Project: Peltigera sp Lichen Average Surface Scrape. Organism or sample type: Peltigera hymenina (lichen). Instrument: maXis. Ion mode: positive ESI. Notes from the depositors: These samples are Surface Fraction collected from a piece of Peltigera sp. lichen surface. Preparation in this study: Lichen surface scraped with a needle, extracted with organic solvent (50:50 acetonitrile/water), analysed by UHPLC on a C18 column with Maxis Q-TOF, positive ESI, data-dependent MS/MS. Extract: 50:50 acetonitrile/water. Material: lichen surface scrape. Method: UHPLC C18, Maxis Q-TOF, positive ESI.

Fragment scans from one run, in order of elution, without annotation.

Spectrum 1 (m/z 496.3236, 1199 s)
Mass       Height
=====================
77.989     7
91.896     8
103.029    10
115.963    6
137.129    7
158.962    27
216.924    7
218.054    7
226.951    100
228.958    7
294.935    10
301.153    7
343.159    6
362.923    35
363.944    6
384.208    7
395.352    6
427.275    6
430.912    16
431.905    6
442.360    6
455.312    9
460.292    7
493.224    6
493.352    9
494.285    7
494.567    10
496.330    34

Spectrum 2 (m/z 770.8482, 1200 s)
Mass       Height
=====================
59.971     7
158.961    26
159.961    7
226.950    100
227.024    11
227.952    9
228.956    7
242.927    12
244.934    7
265.966    6
294.931    12
335.253    7
357.144    8
362.927    22
371.165    7
430.912    32
431.922    7
431.974    9
439.156    8
448.106    9
498.902    21
499.916    9
501.908    7
566.888    21
568.874    7
634.882    13
702.869    12
770.852    7

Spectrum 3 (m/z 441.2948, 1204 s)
Mass       Height
=====================
173.080    5
175.954    7
204.181    5
207.181    5
226.951    14
238.000    7
264.938    5
302.949    6
304.968    5
305.157    5
315.153    5
343.305    5
357.149    7
371.163    6
373.176    5
390.213    6
391.697    5
400.188    6
401.304    5
405.172    8
421.491    7
431.297    6
438.243    9
438.773    6
439.243    9
439.323    8
439.375    6
441.297    100

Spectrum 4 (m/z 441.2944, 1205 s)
Mass       Height
=====================
158.965    20
163.040    7
185.035    8
217.107    8
219.064    7
226.947    8
227.959    6
238.907    11
242.921    14
259.248    6
262.879    8
268.061    9
295.004    6
304.816    9
306.887    11
311.307    8
322.331    6
322.875    6
326.001    7
357.142    6
371.168    6
372.164    7
421.352    8
437.240    9
438.219    9
438.401    6
439.237    14
441.299    100

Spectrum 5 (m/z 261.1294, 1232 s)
Mass       Height
=====================
83.066     5
104.951    4
170.877    5
171.982    4
173.856    5
176.974    4
177.863    4
189.865    11
195.134    5
198.962    5
204.964    6
205.999    4
207.889    4
209.133    6
210.001    5
219.019    6
219.921    6
236.877    5
261.130    100
